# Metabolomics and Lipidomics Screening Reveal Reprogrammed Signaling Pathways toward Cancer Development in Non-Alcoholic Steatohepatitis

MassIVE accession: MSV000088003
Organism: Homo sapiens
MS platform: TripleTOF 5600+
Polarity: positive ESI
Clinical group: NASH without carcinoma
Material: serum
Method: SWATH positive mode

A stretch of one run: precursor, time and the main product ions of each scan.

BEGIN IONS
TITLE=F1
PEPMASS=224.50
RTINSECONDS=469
91.0538 24
118.0651 17
119.0855 17
121.0280 19
121.0650 21
128.0642 17
133.1022 22
134.0624 35
141.0034 19
144.0828 17
146.0626 19
147.0791 16
149.0232 100
159.0655 44
165.0558 31
173.0900 24
177.0576 17
177.1303 25
188.0708 26
195.0892 17
205.1592 66
206.1640 18
207.0349 17
207.1697 16
214.0960 22
218.1338 24
219.1727 30
220.1851 28
END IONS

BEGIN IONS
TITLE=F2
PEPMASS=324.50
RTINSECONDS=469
89.0595 20
98.9817 19
112.8937 31
114.8925 19
133.0842 28
149.0708 20
153.0419 18
172.0715 28
174.9921 39
183.0975 17
197.9245 39
217.0896 21
235.1046 22
243.1142 25
283.1716 33
284.1767 34
289.1310 32
301.1368 100
303.1381 76
304.1368 22
305.1408 68
307.1155 21
311.1950 54
317.1075 49
318.1133 23
318.1554 20
319.1236 52
321.1278 36
END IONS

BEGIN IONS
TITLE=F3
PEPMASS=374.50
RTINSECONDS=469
73.0473 28
112.8960 18
133.0833 17
145.0748 24
149.0235 85
167.0336 18
199.9236 19
203.1386 19
223.0928 23
250.9652 19
266.9999 63
281.0485 17
327.1006 16
341.0894 25
347.1261 29
351.1752 23
353.9337 19
355.0696 100
355.1682 18
356.0712 69
357.0631 23
363.1411 17
365.1579 25
366.1517 24
369.1090 24
369.2178 16
371.1029 62
371.2299 27
END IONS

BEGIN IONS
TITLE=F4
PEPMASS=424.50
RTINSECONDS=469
86.0972 21
89.0594 27
120.0798 37
133.0839 33
149.0236 29
175.1092 18
177.1124 21
207.0324 36
209.0269 17
221.0835 48
271.9598 50
281.0522 24
295.1047 35
296.1051 24
341.0183 19
385.1591 20
400.2119 24
403.1617 22
403.2328 18
407.2329 18
409.1852 40
410.1195 35
410.1948 22
411.1357 22
411.1911 17
415.2549 100
416.2548 21
421.1825 25
END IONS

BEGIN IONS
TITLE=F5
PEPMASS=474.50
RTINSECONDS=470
147.0674 22
207.0329 21
221.0864 28
222.0858 17
281.0515 18
295.1030 18
341.0189 70
342.0205 22
369.1259 30
370.1262 15
429.0872 60
430.0929 21
443.2178 15
445.1184 100
445.2538 28
446.1232 49
447.1161 18
451.1636 17
451.2197 19
453.2110 85
454.2016 15
455.2183 16
459.2766 22
460.2554 29
462.1552 19
464.1312 16
465.1973 31
467.1827 16
END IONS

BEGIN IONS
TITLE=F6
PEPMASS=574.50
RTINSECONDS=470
445.2525 13
546.2235 10
550.2584 26
550.7655 45
551.2627 19
551.3497 17
551.7247 19
552.2291 33
553.2201 12
556.3022 13
557.2444 25
558.2527 48
558.7594 17
559.2512 26
559.7032 11
559.7835 100
560.2849 69
560.7833 26
561.2425 16
561.2895 15
561.7628 11
563.2308 11
568.1909 12
569.2509 18
569.7463 17
570.7723 12
571.2726 64
572.2678 25
END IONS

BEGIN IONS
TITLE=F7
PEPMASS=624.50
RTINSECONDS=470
120.0797 8
175.1176 5
284.0866 8
302.0968 8
388.2299 4
403.1597 10
404.1612 3
421.1709 5
431.1563 9
432.1574 3
445.2505 25
446.2545 7
449.1630 3
516.2427 4
534.2516 4
544.2395 9
562.2493 7
574.2913 26
575.2947 10
603.7883 35
604.2915 100
604.7936 32
605.2927 6
614.7812 37
615.2812 28
615.7835 14
616.2825 5
622.7688 18
END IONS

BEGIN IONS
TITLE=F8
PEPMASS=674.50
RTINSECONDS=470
145.0596 8
175.1182 7
187.0710 7
274.1037 11
428.1376 15
445.2491 40
446.1501 17
446.2557 8
574.2936 43
575.2073 11
575.2927 10
593.2225 14
645.3297 100
646.3324 31
647.3387 7
651.2797 23
651.7814 20
652.2790 12
652.7445 13
653.2353 8
654.2731 9
654.7809 7
662.2709 12
663.7414 7
666.8065 11
667.3140 7
670.2568 8
END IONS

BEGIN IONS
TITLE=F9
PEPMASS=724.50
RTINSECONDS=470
603.8008 6
604.3102 7
614.7827 7
646.3390 6
682.7054 6
685.7219 6
703.3567 6
704.3604 6
705.7880 100
706.2917 88
706.7895 42
707.2919 19
707.7683 8
708.7963 23
709.2869 16
713.7770 51
714.2816 28
714.7733 26
715.2811 15
715.3843 10
715.6386 7
716.7769 39
717.2802 23
717.7806 16
718.2861 10
720.2981 10
720.3979 15
721.3864 9
END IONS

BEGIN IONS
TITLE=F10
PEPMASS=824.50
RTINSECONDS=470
800.8146 21
801.1392 13
801.8342 40
802.3217 35
802.8280 18
803.3201 33
803.4310 14
803.9106 18
804.3120 27
806.5962 18
806.8038 100
807.3047 92
807.8126 46
808.3169 33
809.8209 79
810.3148 59
810.8062 45
811.3130 15
812.8103 19
813.8270 27
817.8041 48
818.3080 38
818.8038 25
819.9089 18
820.8040 27
821.3112 22
821.7913 14
822.3599 30
END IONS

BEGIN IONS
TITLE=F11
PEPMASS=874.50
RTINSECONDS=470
274.0966 85
655.7415 67
676.3215 53
686.8057 83
779.8388 48
787.8258 52
810.3203 51
820.3758 41
848.2761 47
853.2565 64
854.7885 47
855.4352 78
858.7685 90
859.3333 73
859.7842 57
859.9434 81
860.2867 100
860.4435 59
863.9526 67
864.4418 79
864.6171 47
865.4381 48
868.1766 43
868.8893 43
869.4741 47
871.3489 43
872.3509 83
END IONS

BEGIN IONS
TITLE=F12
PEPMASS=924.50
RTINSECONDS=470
779.8347 20
900.7011 20
900.9532 34
901.1876 25
903.4597 58
903.9663 35
904.3928 21
905.1742 28
905.4714 100
906.4835 48
906.7203 19
908.2197 32
908.5222 23
911.2363 20
911.4892 26
911.9127 26
912.5558 24
914.3870 21
915.4523 36
916.4777 22
917.1210 37
917.3998 20
918.6632 21
919.6793 20
920.4938 21
921.8248 22
922.4240 22
922.9957 22
END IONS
